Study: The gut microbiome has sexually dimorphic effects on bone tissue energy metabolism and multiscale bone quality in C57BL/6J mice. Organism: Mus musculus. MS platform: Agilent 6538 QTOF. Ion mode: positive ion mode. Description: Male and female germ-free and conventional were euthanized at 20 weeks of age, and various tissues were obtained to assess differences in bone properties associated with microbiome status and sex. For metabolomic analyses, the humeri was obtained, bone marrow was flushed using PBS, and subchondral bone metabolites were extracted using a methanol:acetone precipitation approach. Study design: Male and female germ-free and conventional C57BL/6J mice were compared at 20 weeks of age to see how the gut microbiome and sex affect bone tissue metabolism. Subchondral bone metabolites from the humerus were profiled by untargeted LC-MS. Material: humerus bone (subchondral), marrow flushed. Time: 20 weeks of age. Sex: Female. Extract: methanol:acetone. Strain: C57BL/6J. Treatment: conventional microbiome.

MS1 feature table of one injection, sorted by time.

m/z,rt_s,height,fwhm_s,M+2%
447.761,322,3.7e3,5,-
458.228,323,7.6e3,7,-
893.463,323,5.2e3,8,-
810.512,323,4.9e3,25,-
872.536,323,3.4e3,7,-
900.565,323,3.1e3,5,-
296.044,325,5.7e3,14,-
199.985,325,3.2e3,14,-
141.933,327,2.4e3,12,-
811.522,327,2.4e3,22,-
132.099,327,2.4e3,11,-
791.554,329,5.2e3,27,-
515.969,329,3.1e3,5,-
475.321,329,2.4e3,5,-
359.084,330,2.5e3,7,-
166.128,333,7.5e3,19,-
177.019,333,6.1e3,34,-
486.287,333,5.2e3,8,-
500.283,333,4.9e3,5,-
490.321,333,3.9e3,7,-
510.289,334,5.2e3,10,-
462.294,335,7.9e3,11,-
530.319,335,6.4e3,10,-
452.306,335,4.6e3,8,-
570.247,337,7.8e3,11,-
361.269,337,5.8e3,10,-
124.365,337,2.8e3,12,-
198.125,337,2.6e3,15,-
476.246,337,2.4e3,7,-
192.155,341,3.5e3,18,-
479.287,342,3.9e3,10,-
584.234,342,3.1e3,7,-
341.299,344,7.1e3,12,-
313.269,344,5.5e3,10,-
500.267,344,4.2e3,12,-
520.275,344,3.8e3,8,-
651.526,344,3.2e3,8,-
933.531,345,5.1e3,16,-
124.241,345,4.6e3,16,-
542.254,345,3.1e3,7,-
907.519,345,2.8e3,12,-
166.128,346,7.4e3,44,-
887.556,346,7.3e3,16,-
498.247,346,5.7e3,11,-
935.550,346,2.3e3,5,-
931.517,348,7.1e3,18,-
120.078,348,3.0e3,8,-
112.895,348,2.8e3,12,-
943.473,348,2.5e3,10,-
137.917,348,2.2e3,8,-
166.133,349,6.5e3,25,-
226.158,349,3.6e3,22,-
881.506,349,2.3e3,7,-
471.122,350,4.3e3,11,-
124.287,350,4.3e3,20,-
506.306,350,3.5e3,8,-
124.377,350,3.5e3,16,-
885.536,350,3.4e3,11,-
490.321,350,3.1e3,7,-
493.105,350,2.3e3,8,-
491.786,352,6.2e3,8,-
124.210,352,5.2e3,19,-
965.535,352,4.8e3,5,-
900.540,353,7.1e3,8,-
449.146,353,4.2e3,11,-
122.903,353,4.1e3,34,-
128.960,353,3.1e3,10,-
124.404,353,3.0e3,11,-
141.933,353,2.9e3,19,-
254.821,355,2.3e3,7,-
107.965,356,4.7e3,48,-
462.286,356,3.6e3,7,-
914.525,359,7.0e3,5,-
124.253,359,4.6e3,8,-
124.260,359,4.4e3,8,-
124.315,359,3.8e3,8,-
385.165,361,7.1e3,8,-
120.907,361,7.0e3,41,-
913.517,361,6.1e3,5,-
816.573,361,5.9e3,7,-
814.556,361,4.8e3,5,-
890.524,361,4.3e3,5,-
862.498,363,4.9e3,5,-
524.265,364,7.6e3,5,-
771.604,367,7.5e3,5,-
815.500,371,8.2e3,5,-
773.518,371,8.0e3,5,-
836.487,371,6.6e3,7,-
123.154,376,2.7e3,16,-
124.315,376,2.3e3,7,-
220.064,378,7.2e3,19,-
546.279,378,6.4e3,7,-
147.087,378,6.2e3,267,-
139.117,378,4.4e3,45,-
627.526,378,3.4e3,15,-
130.048,378,3.2e3,15,-
167.152,378,3.0e3,14,-
535.811,379,6.2e3,5,-
141.933,379,3.6e3,14,-
124.241,379,3.5e3,11,-
